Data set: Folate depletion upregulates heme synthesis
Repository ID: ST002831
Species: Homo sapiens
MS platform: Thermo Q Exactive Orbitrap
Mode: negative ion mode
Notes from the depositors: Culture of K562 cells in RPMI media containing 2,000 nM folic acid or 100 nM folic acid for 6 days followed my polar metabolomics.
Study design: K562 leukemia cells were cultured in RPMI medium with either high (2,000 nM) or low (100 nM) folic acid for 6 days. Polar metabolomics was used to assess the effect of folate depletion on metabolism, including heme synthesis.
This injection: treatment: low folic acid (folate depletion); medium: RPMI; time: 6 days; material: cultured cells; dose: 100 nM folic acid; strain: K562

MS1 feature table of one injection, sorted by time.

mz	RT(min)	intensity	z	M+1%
93.034	9.63	7.4e4	-	-
258.025	9.65	2.9e5	-	-
74.025	9.66	7.8e5	-	-
305.052	9.66	4.6e5	-	-
262.056	9.66	3.4e5	1	13
146.037	9.66	2.9e5	-	-
371.073	9.66	2.2e5	-	-
248.058	9.66	2.1e5	-	-
231.051	9.66	1.8e5	-	-
265.056	9.66	1.6e5	-	-
351.094	9.66	1.4e5	-	-
491.076	9.66	1.3e5	-	-
270.025	9.66	1.3e5	-	-
241.035	9.66	1.2e5	-	-
353.063	9.66	1.1e5	-	-
118.014	9.66	1.0e5	-	-
124.004	9.66	8.8e4	-	-
188.020	9.66	7.9e4	-	-
327.083	9.66	7.7e4	-	-
376.052	9.66	7.7e4	-	-
353.072	9.68	1.9e5	-	-
271.045	9.68	9.9e4	-	-
285.025	9.68	9.7e4	-	-
147.043	9.70	6.0e5	-	-
175.038	9.70	5.5e5	-	-
202.003	9.70	4.9e5	-	-
152.059	9.70	4.7e5	-	-
320.062	9.70	4.4e5	-	-
379.052	9.70	3.4e5	-	-
323.062	9.70	3.2e5	1	16
335.062	9.70	2.7e5	1	26
186.025	9.70	2.4e5	-	-
489.142	9.70	2.4e5	1	9
298.057	9.70	2.0e5	-	-
372.057	9.70	1.5e5	-	-
286.057	9.70	1.5e5	-	-
256.046	9.70	1.2e5	-	-
296.041	9.70	1.2e5	-	-
174.013	9.70	1.1e5	-	-
346.041	9.70	1.1e5	-	-
468.129	9.70	1.0e5	-	-
328.067	9.70	8.8e4	-	-
359.041	9.70	8.2e4	-	-
289.020	9.70	7.7e4	-	-
331.046	9.72	4.0e5	1	11
112.040	9.73	6.6e5	-	-
192.051	9.73	5.8e5	-	-
78.959	9.73	4.6e5	-	-
173.009	9.73	4.1e5	-	-
343.076	9.73	4.0e5	1	17
122.985	9.73	2.9e5	-	-
146.055	9.73	2.7e5	-	-
152.012	9.73	2.3e5	-	-
146.034	9.73	2.0e5	-	-
184.002	9.73	1.5e5	-	-
201.051	9.73	1.4e5	-	-
168.043	9.73	1.2e5	-	-
300.036	9.73	1.2e5	-	-
383.084	9.73	1.1e5	-	-
397.114	9.73	9.2e4	-	-
80.965	9.73	8.6e4	-	-
277.056	9.73	8.4e4	-	-
159.030	9.73	8.3e4	-	-
356.063	9.73	8.2e4	-	-
353.028	9.73	7.9e4	-	-
337.063	9.75	1.4e5	-	-
331.055	9.75	9.3e4	-	-
214.036	9.77	3.2e5	-	-
264.072	9.77	1.2e5	-	-
218.067	9.77	1.2e5	-	-
326.052	9.77	1.1e5	-	-
95.962	9.77	9.8e4	-	-
318.063	9.77	9.7e4	-	-
511.124	9.77	9.3e4	-	-
307.114	9.77	9.2e4	-	-
87.045	9.77	7.8e4	-	-
278.088	9.79	2.2e5	1	12
216.051	9.80	1.1e5	-	-
245.062	9.80	8.6e4	-	-
333.046	9.80	8.0e4	-	-
182.017	9.80	8.0e4	-	-
301.065	9.82	5.7e5	1	11
201.040	9.84	5.0e5	-	-
329.061	9.84	1.8e5	1	7
386.073	9.84	1.6e5	1	7
278.068	9.84	1.2e5	-	-
221.030	9.84	1.2e5	-	-
351.057	9.84	1.1e5	-	-
182.009	9.84	1.1e5	-	-
114.056	9.84	9.4e4	-	-
227.020	9.84	8.4e4	-	-
411.068	9.84	8.3e4	-	-
317.030	9.84	8.0e4	-	-
281.078	9.84	7.6e4	-	-
198.017	9.84	7.6e4	-	-
298.020	9.84	7.4e4	-	-
278.057	9.86	4.9e5	-	-
303.036	9.86	4.6e5	1	13
343.048	9.86	1.6e5	1	20
335.042	9.86	1.4e5	-	-
323.079	9.86	1.3e5	-	-
315.096	9.86	1.2e5	-	-
300.049	9.86	1.1e5	-	-
313.022	9.86	1.0e5	-	-
512.051	9.86	9.1e4	1	32
181.014	9.88	7.0e5	-	-
132.026	9.88	3.7e5	-	-
272.041	9.88	2.2e5	-	-
268.018	9.88	1.6e5	-	-
269.030	9.88	1.5e5	-	-
132.036	9.88	1.5e5	-	-
189.004	9.88	1.5e5	-	-
131.990	9.88	1.3e5	-	-
165.040	9.88	1.0e5	-	-
341.024	9.88	1.0e5	-	-
269.041	9.88	1.0e5	-	-
170.009	9.88	9.7e4	-	-
88.004	9.88	9.5e4	-	-
145.014	9.88	9.4e4	-	-
249.025	9.90	1.8e5	-	-
254.030	9.90	8.8e4	-	-
223.024	9.91	4.1e5	-	-
211.025	9.91	4.0e5	-	-
137.040	9.91	3.5e5	-	-
198.041	9.91	3.2e5	-	-
187.987	9.91	3.1e5	-	-
304.044	9.91	3.0e5	-	-
133.027	9.91	2.2e5	-	-
275.041	9.91	2.2e5	1	16
326.026	9.91	2.0e5	-	-
367.052	9.91	2.0e5	-	-
196.025	9.91	1.9e5	-	-
247.045	9.91	1.9e5	-	-
342.046	9.91	1.7e5	-	-
95.980	9.91	1.7e5	-	-
309.046	9.91	1.7e5	-	-
321.046	9.91	1.7e5	-	-
303.015	9.91	1.3e5	-	-
478.090	9.91	1.1e5	-	-
200.056	9.91	1.1e5	-	-
137.024	9.91	1.1e5	-	-
436.052	9.91	1.0e5	-	-
182.993	9.91	9.1e4	-	-
169.986	9.91	8.9e4	-	-
283.057	9.91	8.3e4	-	-
264.015	9.91	7.9e4	-	-
275.060	9.91	7.9e4	-	-
153.019	9.91	7.5e4	-	-
121.041	9.91	7.4e4	-	-
462.082	9.93	3.5e5	1	22
385.041	9.93	1.6e5	-	-
309.031	9.93	8.6e4	-	-
361.041	9.95	6.4e5	1	15
217.035	9.95	4.3e5	-	-
206.067	9.95	3.5e5	-	-
273.025	9.95	3.4e5	1	12
358.018	9.95	2.3e5	-	-
244.046	9.95	1.8e5	-	-
362.073	9.95	1.8e5	-	-
204.051	9.95	1.3e5	-	-
334.126	9.95	1.3e5	-	-
232.046	9.95	1.2e5	-	-
392.083	9.95	1.2e5	-	-
328.031	9.95	1.1e5	-	-
284.041	9.95	1.1e5	-	-
125.024	9.95	9.0e4	-	-
257.030	9.95	8.8e4	-	-
343.020	9.95	8.6e4	-	-
248.983	9.95	7.9e4	-	-
408.042	9.95	7.8e4	-	-
442.069	9.95	7.7e4	-	-
321.009	9.95	7.6e4	-	-
354.047	9.95	7.5e4	-	-
261.025	9.97	4.0e5	-	-
492.075	9.97	1.6e5	-	-
246.062	9.97	1.4e5	-	-
274.056	9.98	7.3e5	-	-
322.078	9.98	6.9e5	-	-
306.047	9.98	5.6e5	1	9
228.028	9.98	5.4e5	-	-
308.062	9.98	4.8e5	1	10
187.025	9.98	3.1e5	-	-
283.020	9.98	2.1e5	-	-
336.110	9.98	1.7e5	-	-
346.056	9.98	1.6e5	1	21
271.057	9.98	1.4e5	-	-
460.073	9.98	1.4e5	1	23
240.015	9.98	1.0e5	-	-
168.030	9.98	9.9e4	-	-
531.051	9.98	8.7e4	-	-
315.045	9.98	7.5e4	-	-
337.105	10.00	7.7e5	1	10
319.076	10.00	2.1e5	1	14
509.068	10.00	1.9e5	-	-
644.141	10.00	8.8e4	1	38
336.070	10.00	7.7e4	-	-
243.014	10.02	3.8e5	-	-
116.035	10.02	3.7e5	-	-
229.035	10.02	2.8e5	-	-
282.083	10.02	1.6e5	-	-
302.052	10.02	1.3e5	1	17
287.041	10.02	1.0e5	-	-
176.056	10.02	9.8e4	-	-
400.052	10.02	8.6e4	-	-
234.025	10.04	4.3e5	-	-
359.037	10.04	2.2e5	-	-
524.101	10.04	1.0e5	-	-
268.030	10.04	9.6e4	-	-
487.100	10.06	3.8e5	1	18
675.121	10.06	3.4e5	1	26
166.998	10.06	2.8e5	-	-
125.047	10.06	2.5e5	-	-
428.027	10.06	2.4e5	1	15
310.020	10.06	1.8e5	-	-
351.102	10.06	1.1e5	-	-
697.103	10.06	9.4e4	-	-
572.089	10.06	8.4e4	-	-
364.069	10.07	3.9e5	1	15
273.038	10.07	2.7e5	-	-
363.073	10.07	9.7e4	-	-
298.070	10.09	4.4e5	1	9
429.058	10.09	4.1e5	1	18
259.022	10.09	3.2e5	1	9
186.038	10.09	2.5e5	-	-
529.082	10.09	1.6e5	1	22
944.142	10.09	8.2e4	-	-
392.064	10.09	8.0e4	-	-
313.044	10.11	3.0e5	-	-
323.029	10.11	2.0e5	1	13
425.003	10.11	1.1e5	-	-
210.028	10.13	3.6e5	-	-
72.993	10.13	2.2e5	-	-
294.993	10.13	1.9e5	-	-
116.007	10.13	1.3e5	-	-
415.052	10.13	1.0e5	1	19
164.049	10.13	9.4e4	-	-
113.024	10.13	8.7e4	-	-
628.058	10.15	4.1e5	1	15
117.019	10.16	4.9e5	-	-
507.053	10.16	1.6e5	1	12
404.023	10.16	1.3e5	1	24
228.015	10.18	1.3e5	-	-
361.018	10.20	6.1e5	1	8
338.989	10.20	4.7e5	1	9
335.043	10.20	1.9e5	1	13
136.040	10.20	1.6e5	-	-
356.002	10.20	1.3e5	-	-
331.007	10.20	1.1e5	-	-
389.013	10.20	9.6e4	-	-
287.052	10.22	8.3e4	-	-
72.009	10.24	6.1e5	-	-
346.018	10.24	6.1e5	1	8
183.030	10.24	5.0e5	1	11
176.020	10.24	5.0e5	-	-
359.026	10.24	5.0e5	1	16
143.022	10.24	3.5e5	-	-
330.047	10.24	2.5e5	1	12
315.036	10.24	2.4e5	1	14
219.051	10.24	1.8e5	-	-
329.015	10.24	1.5e5	-	-
258.038	10.24	1.1e5	-	-
233.030	10.24	1.0e5	-	-
185.045	10.24	8.8e4	-	-
418.099	10.24	8.3e4	-	-
374.037	10.26	4.7e5	1	13
432.078	10.26	3.3e5	1	15
285.025	10.26	2.4e5	1	12
288.036	10.26	1.6e5	-	-
363.066	10.26	7.4e4	-	-
158.046	10.27	3.7e5	-	-
142.999	10.27	2.7e5	-	-
248.041	10.27	2.4e5	1	11
382.550	10.27	1.7e5	2	28
195.030	10.27	1.5e5	-	-
239.020	10.27	1.4e5	-	-
246.968	10.27	1.1e5	-	-
390.068	10.27	8.0e4	-	-
349.089	10.29	3.2e5	1	14
363.098	10.29	1.9e5	-	-
335.062	10.29	1.4e5	-	-
279.053	10.31	7.9e5	-	-
219.014	10.31	4.7e5	1	7
153.030	10.31	4.4e5	-	-
141.019	10.31	1.4e5	-	-
185.009	10.31	1.3e5	-	-
111.009	10.31	9.7e4	-	-
224.017	10.31	8.3e4	-	-
372.057	10.33	1.4e5	-	-
342.047	10.33	1.4e5	-	-
157.014	10.34	5.6e5	-	-
76.970	10.34	3.1e5	-	-
350.073	10.34	2.3e5	1	13
409.052	10.34	1.9e5	1	18
296.041	10.34	1.1e5	1	17
332.062	10.34	1.1e5	-	-
170.009	10.34	1.0e5	-	-
229.083	10.34	1.0e5	-	-
346.008	10.34	7.4e4	-	-
347.040	10.36	3.9e5	1	12
101.024	10.38	2.4e5	-	-
239.004	10.38	1.5e5	-	-
299.052	10.38	1.3e5	-	-
171.041	10.38	8.9e4	-	-
245.030	10.40	5.5e5	-	-
177.040	10.42	4.6e5	-	-
145.014	10.42	4.0e5	-	-
223.025	10.42	3.9e5	-	-
172.958	10.42	2.8e5	-	-
258.025	10.42	2.6e5	1	11
184.007	10.42	1.9e5	-	-
120.012	10.42	1.5e5	-	-
260.998	10.42	1.4e5	-	-
230.030	10.42	1.3e5	-	-
149.028	10.42	1.2e5	-	-
256.046	10.42	1.1e5	-	-
154.947	10.42	1.1e5	-	-
159.030	10.42	9.8e4	-	-
260.041	10.44	4.1e5	1	11
241.035	10.44	3.5e5	-	-
228.051	10.45	6.2e5	1	9
123.009	10.45	1.7e5	-	-
124.004	10.45	1.2e5	-	-
155.994	10.45	8.7e4	-	-
118.051	10.45	8.5e4	-	-
124.988	10.49	4.8e5	1	7
321.066	10.49	1.9e5	-	-
259.046	10.49	1.0e5	-	-
313.031	10.49	9.2e4	-	-
161.994	10.49	8.4e4	-	-
303.013	10.51	8.6e4	-	-
144.030	10.53	6.5e5	1	6
100.040	10.53	2.5e5	-	-
232.046	10.53	1.7e5	-	-
283.057	10.53	1.2e5	-	-
154.999	10.53	1.1e5	-	-
312.036	10.53	1.0e5	-	-
329.063	10.53	9.0e4	-	-
262.057	10.53	8.4e4	-	-
294.083	10.53	7.9e4	-	-
205.035	10.53	7.5e4	-	-
386.073	10.55	2.1e5	1	12
103.004	10.56	7.7e5	-	-
141.030	10.56	3.4e5	-	-
308.062	10.56	2.9e5	1	10
265.056	10.56	1.4e5	-	-
334.078	10.56	1.3e5	-	-
507.077	10.56	1.3e5	-	-
378.068	10.56	1.2e5	-	-
111.020	10.56	9.6e4	-	-
261.072	10.56	8.6e4	-	-
364.089	10.56	8.2e4	1	19
350.054	10.58	1.5e5	-	-
160.025	10.60	1.9e5	-	-
194.997	10.60	9.5e4	-	-
407.025	10.60	7.8e4	-	-
103.051	10.64	2.4e5	-	-
480.982	10.64	1.9e5	-	-
175.036	10.64	1.7e5	-	-
437.034	10.64	1.3e5	1	17
253.035	10.64	1.2e5	-	-
466.060	10.64	8.8e4	-	-
370.089	10.64	8.5e4	-	-
239.020	10.64	8.5e4	-	-
113.035	10.64	8.4e4	-	-
237.989	10.64	7.8e4	-	-
304.007	10.67	5.1e5	-	-
413.069	10.67	8.4e4	1	24
152.927	10.67	8.4e4	-	-
118.951	10.67	8.0e4	-	-
384.042	10.69	1.7e5	-	-
314.905	10.71	2.5e5	-	-
316.937	10.71	1.9e5	-	-
325.989	10.71	1.7e5	-	-
198.986	10.71	1.6e5	-	-
296.963	10.71	1.6e5	-	-
298.926	10.71	8.7e4	-	-
367.052	10.73	9.2e4	-	-
412.882	10.73	8.7e4	-	-
163.025	10.74	5.0e5	-	-
277.038	10.74	2.1e5	-	-
255.986	10.74	1.2e5	-	-
224.978	10.74	1.2e5	-	-
414.049	10.74	1.1e5	-	-
378.048	10.74	1.1e5	-	-
490.064	10.74	8.6e4	-	-
275.021	10.76	6.9e5	1	10
311.052	10.76	4.5e5	1	15
299.041	10.76	4.4e5	1	14
453.011	10.76	2.0e5	1	24
274.025	10.76	1.6e5	-	-
396.972	10.76	1.5e5	-	-
371.017	10.76	1.3e5	-	-
193.035	10.78	3.4e5	-	-
291.016	10.78	3.3e5	-	-
320.031	10.78	3.0e5	-	-
347.042	10.78	2.6e5	-	-
429.047	10.78	2.5e5	-	-
355.016	10.78	2.4e5	-	-
247.026	10.78	2.1e5	-	-
522.054	10.78	2.0e5	1	13
